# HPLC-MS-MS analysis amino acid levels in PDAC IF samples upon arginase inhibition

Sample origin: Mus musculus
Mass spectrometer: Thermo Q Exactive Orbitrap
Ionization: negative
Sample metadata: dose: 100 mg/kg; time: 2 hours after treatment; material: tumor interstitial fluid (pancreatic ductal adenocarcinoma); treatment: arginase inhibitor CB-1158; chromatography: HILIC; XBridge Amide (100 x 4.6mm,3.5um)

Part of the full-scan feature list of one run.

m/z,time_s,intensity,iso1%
379.2624,214,3.2e5,-
386.2369,214,2.6e5,-
388.2522,214,2.6e5,-
79.9577,214,2.5e5,-
317.2253,214,2.3e5,-
245.0128,214,2.3e5,-
120.0699,214,2.1e5,-
91.0301,214,1.9e5,-
230.9970,214,1.9e5,-
281.1215,214,1.7e5,-
105.0457,214,1.5e5,-
401.2114,216,5.0e5,-
275.1685,216,3.4e5,-
362.2387,216,2.6e5,-
239.0327,216,2.3e5,-
392.2658,216,2.2e5,-
75.8101,216,2.2e5,-
70.3138,216,1.5e5,-
129.0195,216,1.3e5,-
63.8097,217,8.2e5,-
439.2835,217,4.7e5,-
465.1686,217,3.7e5,-
293.0162,217,3.4e5,-
171.1028,217,3.0e5,-
362.9992,217,3.0e5,-
339.2548,217,2.9e5,-
385.2364,217,2.8e5,-
173.9910,217,2.7e5,-
313.2385,217,2.5e5,-
423.1392,217,2.1e5,-
355.2864,217,2.0e5,-
129.0388,217,2.0e5,-
319.2411,217,1.8e5,-
149.0609,217,1.5e5,-
361.0014,218,7.0e5,-
368.2467,218,6.9e5,-
377.2104,218,6.8e5,28
379.2264,218,6.7e5,-
457.2260,218,4.1e5,-
375.2210,218,3.9e5,-
341.2702,218,3.6e5,-
363.2097,218,3.5e5,-
239.1291,218,3.4e5,-
361.2358,218,3.4e5,-
463.3277,218,3.3e5,-
322.2391,218,3.2e5,-
69.8099,218,3.1e5,-
385.0461,218,2.8e5,-
92.9280,218,2.8e5,-
93.0342,218,2.3e5,-
80.3727,218,2.2e5,-
355.3220,218,2.0e5,-
283.3188,218,2.0e5,-
287.1687,218,1.9e5,-
377.2375,218,1.9e5,-
363.2522,218,1.5e5,-
67.1768,218,1.1e5,-
265.2165,218,1.1e5,-
351.2208,220,8.6e5,-
315.2094,220,3.7e5,-
108.9019,220,3.5e5,-
193.0872,220,2.9e5,-
110.8990,220,2.3e5,-
66.0178,220,1.6e5,-
126.9051,220,1.6e5,-
347.2593,221,8.1e5,22
255.0824,221,5.1e5,-
298.2388,221,4.8e5,-
275.2015,221,4.2e5,-
489.2125,221,2.7e5,-
255.2587,221,2.5e5,-
173.0041,221,1.9e5,-
301.2386,221,1.9e5,-
345.2437,223,6.1e5,28
379.2055,223,3.6e5,-
239.2014,223,3.6e5,-
135.9710,223,3.0e5,-
307.2041,223,2.9e5,-
242.0131,223,2.6e5,-
325.2746,223,2.5e5,-
269.0456,223,1.9e5,-
241.0391,223,1.8e5,-
333.1923,223,1.4e5,-
327.2908,223,1.2e5,-
363.1823,223,1.0e5,-
167.0381,223,8.1e4,-
407.0073,224,3.9e5,-
165.0194,224,3.9e5,-
135.8948,224,3.3e5,-
299.0258,224,2.2e5,-
461.1812,224,1.5e5,-
155.0714,224,1.5e5,-
132.9003,224,1.5e5,-
333.2207,224,1.2e5,-
287.2232,224,1.1e5,-
188.0024,225,6.8e5,-
323.2592,225,4.2e5,23
247.1703,225,4.0e5,-
357.2014,225,2.7e5,31
138.0198,225,1.6e5,-
